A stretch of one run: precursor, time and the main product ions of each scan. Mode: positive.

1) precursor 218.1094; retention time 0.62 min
[218.107,1.000];[105.034,0.876];[215.023,0.829];[197.014,0.665];[95.051,0.369];[179.003,0.261];[160.990,0.232];[106.032,0.187];[198.021,0.184];[150.984,0.171]

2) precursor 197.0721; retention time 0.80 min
[140.046,1.000];[151.120,0.111];[182.044,0.107];[179.118,0.083];[141.051,0.055];[166.026,0.054];[158.058,0.042];[121.025,0.041];[112.052,0.038];[153.055,0.038]

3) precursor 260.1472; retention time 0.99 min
[171.086,1.000];[180.091,0.581];[217.076,0.520];[144.063,0.202];[199.064,0.198];[118.047,0.196];[127.052,0.182];[125.097,0.138];[162.082,0.091];[235.086,0.081];[151.071,0.075];[173.047,0.059];[107.085,0.046];[147.033,0.043];[143.107,0.043];[109.041,0.042];[181.054,0.041];[155.040,0.041];[191.059,0.040];[159.035,0.039];[177.044,0.039];[218.081,0.036];[163.028,0.034];[127.007,0.030];[133.018,0.029];[173.081,0.029];[153.069,0.026];[172.089,0.024]

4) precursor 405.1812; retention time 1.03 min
[217.075,1.000];[245.070,0.680];[263.082,0.418];[235.085,0.388];[199.064,0.253];[218.078,0.094];[246.073,0.074];[163.076,0.064];[227.061,0.060];[143.106,0.055];[341.166,0.054];[149.055,0.047];[200.068,0.046];[105.032,0.040];[159.036,0.038];[181.055,0.038];[264.088,0.036];[236.090,0.035];[237.084,0.034];[217.027,0.029];[341.136,0.029];[221.065,0.029];[215.020,0.027]

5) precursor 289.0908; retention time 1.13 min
[289.091,1.000];[231.085,0.319];[203.059,0.042];[177.046,0.038];[133.017,0.037];[105.036,0.032];[221.073,0.028]

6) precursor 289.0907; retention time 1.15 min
[289.091,1.000];[231.085,0.406];[105.033,0.060];[177.044,0.054];[232.088,0.040];[197.013,0.031];[163.030,0.030];[207.052,0.029];[233.069,0.026];[123.046,0.025];[139.039,0.025];[126.056,0.023];[133.016,0.023];[115.006,0.023]

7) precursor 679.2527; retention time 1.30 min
[365.137,1.000];[337.106,0.505];[366.139,0.219];[338.110,0.084];[367.146,0.034]

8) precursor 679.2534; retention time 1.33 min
[365.137,1.000];[337.106,0.481];[366.141,0.221];[338.109,0.088];[367.142,0.031]

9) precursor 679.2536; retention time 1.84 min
[365.138,1.000];[337.108,0.534];[366.142,0.191];[338.109,0.102];[467.191,0.035];[367.144,0.032];[339.114,0.024]

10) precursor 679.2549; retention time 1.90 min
[365.138,1.000];[337.106,0.422];[366.141,0.220];[338.110,0.126];[367.145,0.043];[467.193,0.027]

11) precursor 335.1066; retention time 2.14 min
[333.119,1.000];[149.061,0.628];[275.112,0.371];[150.064,0.351];[105.035,0.259];[251.083,0.121];[106.037,0.082];[276.118,0.081];[335.105,0.081];[177.043,0.079];[207.056,0.076];[277.101,0.073];[221.069,0.070];[215.024,0.060];[233.071,0.050];[181.039,0.045];[195.056,0.044];[151.069,0.042];[197.015,0.037];[145.018,0.034];[133.018,0.032];[225.064,0.030];[265.094,0.028];[285.069,0.027];[151.031,0.026];[179.006,0.026];[189.048,0.024];[163.027,0.024]

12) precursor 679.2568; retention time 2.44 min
[365.139,1.000];[337.108,0.412];[366.142,0.239];[338.113,0.095];[367.144,0.038]

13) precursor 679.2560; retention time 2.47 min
[365.139,1.000];[337.108,0.544];[366.143,0.202];[338.109,0.096];[367.145,0.021]

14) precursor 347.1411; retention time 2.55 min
[185.083,1.000];[153.056,0.711];[211.076,0.441];[154.063,0.299];[125.061,0.154];[186.085,0.072];[170.058,0.071];[155.068,0.071];[225.094,0.070];[212.079,0.067];[275.108,0.063];[183.083,0.059];[251.109,0.054];[105.033,0.053];[233.096,0.046];[257.096,0.045];[247.113,0.039];[164.082,0.038];[155.088,0.033];[209.101,0.029];[249.097,0.028];[245.098,0.027];[179.085,0.026];[253.087,0.026];[235.074,0.025];[165.073,0.024];[185.044,0.024];[139.038,0.022]

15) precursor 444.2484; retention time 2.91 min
[265.147,1.000];[193.088,0.298];[385.148,0.241];[247.135,0.203];[187.114,0.140];[103.040,0.131];[233.081,0.130];[229.124,0.122];[175.077,0.119];[266.152,0.119];[159.118,0.109];[111.044,0.108];[199.115,0.092];[159.082,0.091];[145.103,0.080];[211.115,0.069];[217.124,0.064];[189.092,0.060];[239.127,0.059];[201.131,0.053];[149.061,0.052];[119.087,0.048];[173.097,0.047];[95.050,0.046];[123.080,0.043];[133.064,0.043];[163.077,0.043];[386.149,0.043]

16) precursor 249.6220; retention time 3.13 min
[159.082,1.000];[129.071,0.759];[170.074,0.650];[141.071,0.548];[204.080,0.545];[157.066,0.534];[144.058,0.527];[207.056,0.520];[203.072,0.517];[128.064,0.473];[187.078,0.465];[131.086,0.442];[171.081,0.376];[163.029,0.370];[142.079,0.349];[189.057,0.343];[145.066,0.342];[161.064,0.335];[115.056,0.278];[173.061,0.274];[205.090,0.263];[158.074,0.254];[181.041,0.237];[116.063,0.230];[175.076,0.227];[155.062,0.221];[161.098,0.209];[174.070,0.193]

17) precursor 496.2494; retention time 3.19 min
[496.249,1.000];[437.240,0.793];[267.161,0.406];[151.041,0.143];[438.246,0.113];[493.267,0.069];[251.130,0.067];[265.109,0.060];[268.164,0.055];[295.138,0.054];[265.143,0.053];[277.125,0.044];[435.227,0.039];[291.124,0.039];[281.137,0.034];[439.243,0.034];[181.051,0.030];[185.084,0.029];[153.056,0.028];[253.099,0.024];[211.077,0.024]

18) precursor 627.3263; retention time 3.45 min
[627.327,1.000];[365.142,0.194];[624.040,0.185];[285.136,0.151];[504.246,0.094];[611.254,0.067];[319.111,0.046];[367.175,0.044];[366.147,0.041];[625.342,0.040];[569.322,0.040];[625.041,0.037];[486.237,0.036];[367.210,0.036];[227.132,0.027];[365.200,0.027];[286.139,0.026];[181.053,0.026];[542.016,0.026];[363.152,0.025];[612.261,0.023];[369.229,0.023];[337.109,0.021];[505.247,0.021];[367.143,0.019];[301.107,0.018];[89.062,0.016];[567.299,0.016]

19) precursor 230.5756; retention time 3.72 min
[105.035,1.000];[215.026,0.573];[149.062,0.553];[197.015,0.406];[179.004,0.209];[106.038,0.099];[160.994,0.095];[95.050,0.093];[150.065,0.076];[77.040,0.068];[216.030,0.056];[163.030,0.037];[198.018,0.036];[181.042,0.021]

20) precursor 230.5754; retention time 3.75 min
[105.035,1.000];[149.062,0.514];[215.027,0.394];[197.016,0.251];[179.004,0.140];[106.038,0.107];[95.050,0.101];[150.065,0.085];[77.040,0.067];[160.994,0.066];[216.030,0.040];[198.018,0.039];[163.028,0.024];[181.042,0.021]

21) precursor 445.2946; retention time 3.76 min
[233.081,1.000];[133.088,0.259];[89.061,0.234];[234.085,0.122];[177.114,0.113];[102.069,0.046];[277.101,0.041];[144.080,0.038];[251.085,0.034];[240.115,0.032];[124.083,0.032];[155.104,0.029];[87.045,0.028];[425.229,0.028];[221.140,0.027];[134.091,0.027];[196.087,0.025];[146.096,0.022];[218.102,0.021];[80.056,0.020]

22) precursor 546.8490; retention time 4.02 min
[337.109,1.000];[338.112,0.190];[460.256,0.190];[233.084,0.185];[133.088,0.170];[351.237,0.144];[494.262,0.139];[478.267,0.127];[335.239,0.123];[333.227,0.096];[496.277,0.088];[353.250,0.087];[126.024,0.082];[89.062,0.077];[476.251,0.075];[545.273,0.067];[209.135,0.065];[335.187,0.063];[185.134,0.062];[371.227,0.059];[227.145,0.056];[253.163,0.055];[339.120,0.053];[336.247,0.050];[269.193,0.048];[165.091,0.046];[365.142,0.045];[229.161,0.044]

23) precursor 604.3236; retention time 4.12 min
[138.057,1.000];[204.090,0.949];[186.079,0.565];[168.068,0.468];[285.263,0.333];[126.057,0.332];[144.068,0.267];[135.119,0.096];[286.266,0.084];[205.092,0.081];[139.059,0.081];[222.101,0.067];[189.168,0.062];[187.081,0.061];[169.073,0.049];[175.151,0.047];[161.134,0.041];[133.090,0.041];[355.266,0.038];[149.135,0.038];[203.183,0.036];[365.145,0.035];[109.103,0.033];[163.148,0.031];[147.119,0.031];[98.063,0.024];[127.040,0.022];[429.269,0.022]

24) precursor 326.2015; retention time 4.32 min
[324.222,1.000];[306.211,0.888];[307.214,0.167];[183.104,0.166];[278.216,0.123];[165.093,0.120];[85.030,0.106];[194.122,0.099];[138.058,0.097];[195.128,0.091];[209.122,0.085];[125.061,0.072];[119.087,0.069];[123.081,0.062];[163.116,0.060];[151.112,0.048];[267.129,0.045];[156.013,0.044];[139.075,0.043];[142.064,0.042];[137.098,0.040];[149.060,0.039];[125.098,0.039];[121.102,0.038];[131.087,0.036];[145.103,0.036];[149.099,0.036];[107.085,0.035]

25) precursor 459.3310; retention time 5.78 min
[459.333,1.000];[119.087,0.780];[457.317,0.527];[135.082,0.445];[107.086,0.089];[282.282,0.073];[120.089,0.066];[415.219,0.062];[111.044,0.054];[133.101,0.054];[161.134,0.052];[189.115,0.052];[123.082,0.052];[136.086,0.047];[157.101,0.046];[109.103,0.044];[153.088,0.043];[147.080,0.041];[133.066,0.039];[159.119,0.035];[175.114,0.035];[95.087,0.034];[193.126,0.034];[264.271,0.033];[301.093,0.033];[121.101,0.032];[456.268,0.031];[126.026,0.031]

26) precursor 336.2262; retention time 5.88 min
[105.035,1.000];[336.228,0.879];[149.060,0.772];[150.065,0.725];[294.247,0.661];[109.102,0.421];[131.088,0.411];[259.169,0.386];[121.100,0.346];[91.055,0.329];[167.112,0.322];[133.102,0.314];[215.025,0.314];[235.089,0.293];[334.218,0.293];[147.116,0.282];[173.133,0.282];[248.099,0.282];[285.069,0.272]

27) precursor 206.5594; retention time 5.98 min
[105.035,1.000];[197.014,0.656];[179.003,0.457];[95.050,0.223];[160.994,0.170];[117.002,0.113];[77.038,0.106];[150.985,0.072];[198.017,0.046];[149.065,0.046]

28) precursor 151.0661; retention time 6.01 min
[105.036,1.000];[95.050,0.326];[77.039,0.253];[149.061,0.169];[106.039,0.165];[96.053,0.038];[78.043,0.027]

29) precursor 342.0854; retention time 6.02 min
[105.034,1.000];[149.061,0.666];[283.029,0.208];[150.986,0.179];[239.003,0.179];[163.077,0.155];[212.986,0.136];[195.012,0.108];[95.050,0.069];[106.038,0.066];[230.998,0.064];[150.064,0.063];[168.996,0.059];[194.976,0.043];[109.102,0.042];[265.016,0.038];[77.039,0.036];[220.991,0.035];[133.101,0.034];[257.012,0.025];[164.082,0.024];[200.985,0.022];[151.113,0.022];[240.005,0.021];[177.001,0.021];[284.031,0.021];[213.991,0.021];[81.070,0.021]

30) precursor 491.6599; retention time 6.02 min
[334.100,1.000];[149.061,0.628];[105.034,0.410];[475.111,0.285];[335.103,0.132];[371.084,0.125];[215.025,0.113];[389.094,0.100];[285.067,0.093];[476.114,0.079];[197.015,0.072];[150.065,0.066];[267.057,0.062];[345.068,0.038];[179.003,0.035];[106.038,0.034];[273.080,0.030];[372.088,0.029];[390.098,0.022];[336.098,0.020]

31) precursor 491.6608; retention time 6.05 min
[334.100,1.000];[149.061,0.613];[105.034,0.403];[475.111,0.270];[335.103,0.124];[371.083,0.120];[215.025,0.119];[389.095,0.097];[285.067,0.090];[476.114,0.084];[197.014,0.069];[150.064,0.068];[267.056,0.057];[179.003,0.037];[106.038,0.036];[345.067,0.036];[372.087,0.029];[273.080,0.024];[336.099,0.021]

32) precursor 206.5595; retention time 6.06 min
[105.035,1.000];[197.014,0.654];[179.003,0.281];[95.050,0.183];[77.040,0.179];[160.993,0.112];[117.002,0.098];[106.038,0.077];[198.016,0.065];[150.985,0.053];[168.998,0.044];[56.968,0.041];[184.007,0.033]

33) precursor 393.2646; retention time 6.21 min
[393.263,1.000];[391.246,0.266];[355.219,0.127];[373.228,0.096];[245.073,0.089];[125.096,0.080];[119.084,0.074];[107.088,0.067];[81.069,0.061];[177.168,0.059];[85.029,0.058];[353.209,0.058];[95.084,0.057];[109.103,0.055];[391.203,0.055];[153.091,0.053]

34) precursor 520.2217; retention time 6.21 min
[149.061,1.000];[184.075,0.665];[150.065,0.104];[105.035,0.095];[517.318,0.094];[373.230,0.064];[193.087,0.062];[517.378,0.059];[185.077,0.045];[518.317,0.033];[125.001,0.032];[99.045,0.031];[125.096,0.029];[163.077,0.026];[333.209,0.024];[133.103,0.022];[518.371,0.022];[518.288,0.021];[337.125,0.021];[391.242,0.021];[119.088,0.020]

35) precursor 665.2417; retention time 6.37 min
[351.124,1.000];[337.108,0.661];[352.126,0.191];[338.110,0.150];[663.424,0.042];[371.211,0.027];[353.131,0.024];[337.240,0.023];[349.200,0.022];[335.219,0.021]

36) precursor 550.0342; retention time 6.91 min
[133.091,1.000];[121.069,0.659];[89.063,0.566];[247.215,0.543];[177.119,0.492];[451.248,0.390];[495.274,0.324];[407.219,0.323];[291.244,0.286];[547.390,0.262];[144.082,0.252];[165.098,0.208];[147.086,0.207];[166.098,0.193];[102.072,0.186];[337.118,0.174];[221.150,0.163];[124.085,0.140];[87.047,0.129];[548.347,0.120];[149.101,0.120];[248.218,0.112];[155.107,0.105];[363.196,0.105]

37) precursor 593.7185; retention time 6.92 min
[133.090,1.000];[89.062,0.454];[247.216,0.438];[121.069,0.371];[591.429,0.323];[177.118,0.316];[590.420,0.258];[495.274,0.256];[166.097,0.244];[451.247,0.234];[165.097,0.219];[291.243,0.214];[102.071,0.198];[144.082,0.192];[407.220,0.173];[221.146,0.172];[188.111,0.137];[147.086,0.129];[131.077,0.123];[124.086,0.119];[146.099,0.118];[242.293,0.111];[292.250,0.109];[363.192,0.101];[87.047,0.095];[569.341,0.091];[85.104,0.089];[248.220,0.084]

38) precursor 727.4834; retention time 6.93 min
[133.092,1.000];[247.217,0.591];[177.120,0.561];[724.458,0.552];[724.967,0.479];[291.245,0.470];[89.064,0.441];[144.083,0.281];[725.466,0.257];[166.098,0.240];[121.070,0.228];[451.250,0.224];[407.221,0.191];[165.099,0.190];[124.086,0.170];[147.086,0.155];[188.113,0.152];[221.148,0.138];[495.275,0.136];[102.072,0.130];[248.220,0.117];[155.107,0.111];[146.101,0.098];[85.105,0.095];[292.248,0.095];[210.128,0.095];[725.968,0.086];[87.047,0.083]

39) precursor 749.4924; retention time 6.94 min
[133.092,1.000];[746.472,0.642];[247.216,0.638];[746.978,0.562];[291.245,0.551];[177.120,0.542];[89.064,0.529];[144.084,0.342];[747.484,0.341];[166.098,0.319];[407.221,0.252];[451.251,0.246];[165.098,0.242];[121.070,0.212];[188.111,0.200];[221.148,0.178];[495.279,0.171];[147.087,0.155];[87.048,0.140];[124.087,0.133];[102.072,0.110];[210.128,0.110];[248.219,0.105];[292.248,0.103];[155.107,0.097];[747.986,0.096];[232.143,0.091];[146.099,0.086]

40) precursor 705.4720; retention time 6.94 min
[133.092,1.000];[702.444,0.644];[247.216,0.622];[177.120,0.513];[702.946,0.492];[89.064,0.410];[291.244,0.405];[121.070,0.295];[703.448,0.251];[451.250,0.240];[165.099,0.239];[144.083,0.231];[166.098,0.202];[407.221,0.198];[365.152,0.192];[495.278,0.153];[124.086,0.151];[147.087,0.144];[221.148,0.139];[102.072,0.124];[85.105,0.121];[188.112,0.120];[248.219,0.115];[146.101,0.104];[292.250,0.102];[155.107,0.096];[87.048,0.096];[703.948,0.089]

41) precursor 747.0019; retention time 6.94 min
[133.092,1.000];[89.063,0.519];[177.120,0.511];[247.217,0.497];[291.246,0.490];[166.098,0.228];[144.083,0.215];[407.222,0.180];[451.250,0.180];[121.070,0.173];[221.148,0.173];[147.087,0.147];[188.112,0.145];[165.099,0.139];[124.086,0.115];[495.276,0.110];[87.047,0.108];[155.107,0.108];[248.220,0.101];[131.076,0.095];[149.102,0.089];[292.248,0.086];[102.072,0.082];[175.105,0.081];[146.101,0.079];[85.105,0.068];[483.388,0.064];[163.119,0.064]

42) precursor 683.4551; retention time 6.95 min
[133.092,1.000];[680.433,0.788];[680.935,0.624];[247.218,0.615];[89.064,0.584];[177.121,0.439];[291.247,0.422];[681.436,0.290];[144.084,0.289];[121.070,0.285];[451.252,0.255];[166.098,0.239];[495.280,0.206];[165.099,0.188];[407.223,0.179];[124.087,0.172];[147.088,0.163];[221.149,0.150];[102.072,0.144];[85.106,0.127];[248.221,0.116];[155.107,0.116];[188.113,0.112];[87.048,0.099];[292.249,0.098];[681.942,0.088];[363.197,0.087];[146.101,0.085]

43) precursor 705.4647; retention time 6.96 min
[705.457,1.000];[133.092,0.158];[702.447,0.118];[247.218,0.097];[702.951,0.092];[89.064,0.090];[177.121,0.075];[291.246,0.074];[703.452,0.058];[144.084,0.054];[121.070,0.045];[166.099,0.041];[451.252,0.039];[407.224,0.037];[165.099,0.030];[495.280,0.029];[124.087,0.025];[147.088,0.023];[365.154,0.021];[188.113,0.021];[102.072,0.020];[221.150,0.020];[248.222,0.019];[87.048,0.017];[703.947,0.016];[146.100,0.016];[85.105,0.015];[363.197,0.014]

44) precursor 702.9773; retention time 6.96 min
[133.092,1.000];[247.218,0.600];[89.064,0.506];[177.121,0.506];[291.247,0.453];[121.071,0.267];[144.084,0.241];[166.099,0.210];[165.099,0.194];[451.252,0.178];[407.224,0.167];[221.149,0.165];[147.087,0.146];[495.278,0.128];[188.114,0.127];[124.087,0.122];[248.223,0.116];[102.073,0.114];[210.129,0.100];[87.048,0.091];[292.251,0.089];[146.101,0.089];[155.108,0.086];[175.105,0.082];[131.076,0.082];[365.155,0.079];[149.103,0.074];[539.309,0.072]

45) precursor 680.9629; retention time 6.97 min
[133.092,1.000];[247.218,0.777];[89.064,0.583];[177.121,0.569];[365.154,0.527];[291.246,0.504];[121.070,0.309];[144.084,0.304];[166.098,0.265];[407.224,0.248];[451.252,0.241];[165.100,0.223];[677.474,0.220];[102.073,0.199];[337.121,0.187];[495.279,0.186];[147.088,0.169];[155.107,0.167];[678.480,0.156];[188.113,0.152];[248.222,0.148];[124.087,0.139];[221.150,0.135];[131.077,0.116];[292.249,0.115];[87.048,0.114];[85.105,0.111];[149.104,0.100]

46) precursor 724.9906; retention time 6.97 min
[133.092,1.000];[247.218,0.578];[89.064,0.488];[177.121,0.475];[291.246,0.444];[144.084,0.251];[121.070,0.237];[721.505,0.236];[722.507,0.203];[166.099,0.201];[165.099,0.168];[451.254,0.162];[407.224,0.156];[124.087,0.148];[221.149,0.140];[147.087,0.138];[188.111,0.131];[495.281,0.129];[292.249,0.121];[146.102,0.120];[102.072,0.111];[248.220,0.107];[85.105,0.102];[87.048,0.098];[149.103,0.091];[155.109,0.082];[175.105,0.079];[131.077,0.078]

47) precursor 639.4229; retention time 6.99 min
[639.414,1.000];[636.405,0.167];[133.093,0.126];[636.907,0.098];[89.064,0.082];[247.218,0.075];[177.121,0.059];[637.407,0.057];[291.246,0.050];[121.070,0.047];[451.251,0.034];[144.084,0.034];[166.100,0.027];[407.222,0.027];[165.100,0.025];[495.283,0.024];[147.088,0.024];[124.087,0.020];[248.222,0.017];[102.073,0.016];[221.149,0.015];[155.107,0.014];[637.912,0.014];[188.114,0.013];[149.103,0.013];[87.049,0.012];[85.105,0.011];[292.247,0.011]

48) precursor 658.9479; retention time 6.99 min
[133.092,1.000];[247.219,0.594];[89.064,0.542];[177.121,0.534];[291.246,0.423];[121.070,0.284];[144.084,0.265];[407.224,0.241];[451.252,0.240];[166.099,0.196];[165.098,0.192];[147.088,0.184];[221.148,0.181];[495.279,0.172];[149.103,0.138];[248.222,0.110];[124.086,0.105];[210.128,0.104];[102.073,0.104];[85.105,0.095];[365.155,0.093];[155.107,0.091];[292.249,0.088];[87.048,0.087];[188.112,0.080];[657.398,0.077];[131.077,0.076];[146.102,0.069]

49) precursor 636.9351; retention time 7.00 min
[133.092,1.000];[247.218,0.802];[177.121,0.658];[89.064,0.646];[633.448,0.567];[291.246,0.532];[121.070,0.405];[144.084,0.342];[634.449,0.285];[407.224,0.270];[451.252,0.246];[165.098,0.245];[166.098,0.231];[147.088,0.209];[124.086,0.200];[495.278,0.190];[221.149,0.164];[149.103,0.162];[337.121,0.153];[102.072,0.142];[248.222,0.142];[85.106,0.128];[188.113,0.124];[363.196,0.124];[210.129,0.102];[209.126,0.101];[163.120,0.098];[292.249,0.097]

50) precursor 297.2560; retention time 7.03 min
[169.130,1.000];[95.090,0.357];[155.151,0.258];[81.074,0.250];[109.106,0.230];[135.123,0.160];[93.074,0.096];[170.134,0.083];[279.244,0.079];[121.107,0.078];[79.058,0.077];[67.058,0.070];[137.138,0.058];[107.090,0.058];[127.118,0.054];[119.092,0.044];[153.134,0.043];[251.248,0.040];[131.091,0.040];[149.139,0.039];[91.058,0.034];[97.070,0.031];[83.089,0.030];[105.075,0.030];[133.107,0.030];[145.107,0.030];[169.169,0.029];[261.235,0.028]

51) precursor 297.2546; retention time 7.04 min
[169.130,1.000];[95.090,0.471];[81.073,0.285];[109.105,0.263];[155.150,0.237];[135.122,0.122];[107.089,0.120];[93.073,0.105];[121.106,0.098];[279.242,0.097];[170.133,0.091];[119.091,0.086];[79.058,0.083];[67.057,0.077];[137.138,0.070];[153.134,0.065];[97.070,0.064];[127.117,0.064];[83.089,0.062];[113.064,0.054];[123.120,0.053];[251.247,0.053];[169.167,0.051];[91.059,0.048];[149.139,0.046];[147.124,0.044];[131.093,0.042];[181.168,0.039]

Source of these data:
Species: Homo sapiens
Mass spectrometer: maXis
Preparation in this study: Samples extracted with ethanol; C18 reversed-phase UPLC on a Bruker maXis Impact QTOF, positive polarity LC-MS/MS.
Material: feces
Clinical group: healthy late preterm infant
Method: C18 RP-UPLC maXis Impact positive mode
